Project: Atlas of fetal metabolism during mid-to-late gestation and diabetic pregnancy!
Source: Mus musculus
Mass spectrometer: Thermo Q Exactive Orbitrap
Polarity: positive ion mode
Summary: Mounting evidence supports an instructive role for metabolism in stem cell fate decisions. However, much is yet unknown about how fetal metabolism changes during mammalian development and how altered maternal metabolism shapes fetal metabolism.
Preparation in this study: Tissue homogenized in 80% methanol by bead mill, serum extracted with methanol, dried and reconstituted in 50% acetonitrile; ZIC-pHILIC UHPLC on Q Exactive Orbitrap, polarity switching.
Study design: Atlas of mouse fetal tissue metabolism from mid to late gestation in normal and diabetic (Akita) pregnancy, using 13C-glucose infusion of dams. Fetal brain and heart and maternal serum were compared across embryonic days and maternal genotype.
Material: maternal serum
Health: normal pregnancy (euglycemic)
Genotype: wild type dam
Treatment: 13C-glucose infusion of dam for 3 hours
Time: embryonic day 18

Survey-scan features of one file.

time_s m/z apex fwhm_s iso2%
99 270.2418 1.4e6 17 -
99 282.2524 8.6e5 28 -
99 121.0638 8.1e5 17 -
99 280.2922 7.8e5 14 -
99 282.3170 7.4e5 19 -
99 280.2829 7.0e5 22 -
99 666.4453 6.1e5 14 -
99 153.0904 5.5e5 31 -
99 70.0649 4.9e5 28 -
99 561.6789 4.5e5 22 -
99 345.2733 4.4e5 14 -
102 296.2572 1.3e7 22 -
102 316.2833 1.2e7 22 -
102 294.2416 6.4e6 22 -
102 420.2000 5.2e6 19 -
102 283.1164 4.6e6 19 -
102 509.5021 4.0e6 19 -
102 403.1737 3.5e6 19 -
102 310.2363 3.5e6 19 -
102 316.2106 2.7e6 19 -
102 282.4043 2.7e6 25 -
102 292.2258 2.7e6 22 -
102 282.1482 2.2e6 17 -
102 170.1170 1.7e6 28 -
102 511.5185 1.6e6 25 -
102 280.2149 1.6e6 19 32
102 668.4609 1.4e6 19 -
102 272.1846 1.3e6 14 -
102 280.3878 1.2e6 25 -
102 280.1342 1.1e6 17 -
102 526.2909 1.0e6 19 -
102 434.1792 7.3e5 22 -
102 418.1842 5.8e5 14 -
102 105.0693 5.8e5 17 -
102 385.1630 4.8e5 14 -
102 502.2910 4.8e5 17 -
102 242.2104 4.6e5 17 -
102 291.2418 4.6e5 17 -
102 478.2915 4.6e5 22 -
102 224.2000 4.5e5 19 -
102 254.2471 4.3e5 20 -
104 524.3691 1.2e7 22 5
104 419.1684 9.0e6 17 4
104 314.2676 8.6e6 17 -
104 520.3379 8.2e6 20 -
104 436.1949 5.0e6 20 -
104 544.3377 4.5e6 20 -
104 568.3373 4.2e6 22 6
104 228.2314 4.2e6 22 -
104 312.2519 3.8e6 22 -
104 401.1579 2.8e6 20 -
104 200.2002 2.3e6 20 -
104 328.2468 2.2e6 20 -
104 454.2909 1.8e6 20 -
104 522.3547 1.8e6 20 -
104 242.1741 1.7e6 25 -
104 481.4708 1.5e6 20 -
104 308.2207 1.2e6 22 -
104 307.2367 1.1e6 20 -
104 482.3225 9.0e5 22 -
104 255.1580 8.8e5 17 -
104 326.2313 8.0e5 20 -
104 228.1950 7.7e5 17 -
104 507.4870 7.6e5 19 -
104 119.0483 7.1e5 17 -
104 171.1009 6.4e5 19 -
104 290.2100 5.9e5 17 -
104 430.2016 5.8e5 22 -
104 237.1476 4.4e5 11 -
107 496.3379 3.0e7 17 6
107 163.1323 8.7e6 14 -
107 258.2782 6.4e6 17 -
107 180.1588 2.4e6 14 -
107 276.2314 1.8e6 20 -
107 360.2001 1.5e6 14 -
107 330.2622 1.4e6 17 -
107 325.2472 1.1e6 17 -
107 200.1638 8.4e5 14 -
107 400.3409 7.3e5 14 -
107 169.1216 5.8e5 9 -
107 214.1794 5.4e5 17 -
107 228.1587 5.3e5 23 -
107 198.1483 5.2e5 20 -
107 248.1636 4.9e5 14 -
107 494.3225 4.8e5 17 -
107 278.1848 4.6e5 28 -
107 365.2996 4.5e5 14 -
110 230.2471 1.4e7 14 -
110 186.1483 4.6e6 12 -
110 244.1901 2.4e6 14 -
110 212.1639 2.0e6 17 -
110 171.1487 1.3e6 20 -
110 155.1061 1.1e6 17 -
110 109.1012 1.0e6 25 -
110 469.1739 9.4e5 12 -
110 226.1792 7.9e5 17 -
110 115.0752 5.3e5 14 -
110 204.1224 5.1e5 17 -
110 531.3075 4.7e5 12 -
110 216.1951 4.6e5 17 -
113 241.1902 2.2e7 11 -
113 172.1326 1.6e7 17 -
113 533.3236 8.5e6 11 -
113 229.1903 7.4e6 11 -
113 170.1534 2.5e6 14 -
113 152.1277 1.8e6 11 -
113 363.2151 1.8e6 11 -
113 188.1641 1.7e6 11 -
113 182.1534 9.4e5 31 -
113 224.1637 9.4e5 14 -
113 221.1640 8.9e5 11 -
113 347.2201 8.8e5 35 -
113 210.1482 8.0e5 17 -
113 516.2970 7.3e5 11 -
113 344.2262 5.6e5 9 -
113 345.2046 5.0e5 11 -
113 243.2057 4.9e5 11 -
113 450.1742 4.5e5 11 -
113 292.2108 4.3e5 14 -
116 190.1433 8.5e6 11 -
116 302.1950 7.9e6 9 -
116 215.1746 2.7e6 9 -
116 221.1691 2.4e6 26 -
116 158.1171 1.3e6 26 -
116 182.0573 6.0e5 9 -
116 186.1119 6.0e5 17 -
116 165.0307 4.8e5 11 -
119 192.1588 7.3e8 11 -
119 201.1590 1.9e8 8 -
119 184.1328 1.4e7 11 -
119 256.1299 9.1e6 11 -
119 174.1484 7.8e6 17 -
119 156.1379 2.8e6 14 -
119 275.1415 1.6e6 8 -
119 193.1562 1.4e6 8 -
119 202.1433 1.3e6 14 -
119 687.4472 1.2e6 8 -
119 391.2954 8.5e5 8 -
119 149.0229 6.9e5 38 -
119 285.1322 6.6e5 14 -
119 216.1589 6.2e5 14 -
119 193.1327 5.7e5 8 -
119 139.1113 5.4e5 34 -
119 121.1010 4.9e5 31 -
119 244.1535 4.7e5 14 -
119 195.1665 4.4e5 8 -
122 200.1446 6.3e6 26 -
122 192.1316 2.3e6 17 -
122 199.1481 1.7e6 23 -
122 142.1222 1.3e6 26 -
122 301.1269 1.1e6 20 -
122 247.1656 1.0e6 11 -
122 349.2359 5.1e5 35 -
124 187.1436 4.1e6 26 -
124 192.0904 1.2e6 17 -
124 304.2596 6.9e5 20 -
124 192.1415 5.4e5 20 -
124 192.1787 4.5e5 18 -
127 114.0913 1.7e6 27 -
127 327.3357 6.4e5 73 -
130 146.1171 1.2e6 27 -
130 162.1120 5.0e5 42 -
133 198.0520 1.6e7 18 -
133 181.0255 9.7e6 18 -
133 151.0960 2.9e6 27 -
133 168.1225 1.9e6 27 -
133 462.2961 1.1e6 15 -
133 251.1017 8.4e5 58 -
133 194.0804 6.7e5 51 -
133 282.1092 5.2e5 36 -
136 173.1280 7.8e5 30 -
136 222.0519 6.3e5 27 -
136 590.3583 6.0e5 51 -
139 208.1537 1.8e6 43 -
145 118.0862 1.5e6 52 -
145 247.1068 1.0e6 55 -
158 123.0551 1.3e7 24 -
158 202.1795 3.6e6 37 -
164 153.0654 6.9e6 31 1
164 188.1277 1.6e6 67 -
164 148.0422 1.3e6 49 -
164 180.0650 7.0e5 58 -
167 309.3251 5.3e5 47 -
167 162.0578 4.8e5 49 -
170 146.0266 1.3e6 44 6
170 104.0707 1.1e6 152 -
170 233.0912 6.2e5 40 -
176 144.0651 4.5e5 47 -
179 148.1327 6.4e5 37 -
182 281.2941 4.9e5 44 -
198 206.0806 3.6e6 35 -
198 223.1069 5.0e5 35 -
211 134.0597 1.6e6 22 -
211 220.1172 6.9e5 48 -
214 134.0267 1.2e6 32 -
217 173.0916 4.9e5 45 -
230 166.0857 9.5e6 16 -
230 258.1690 7.7e5 16 -
236 114.0661 2.0e7 29 -
236 166.0724 7.9e5 29 3
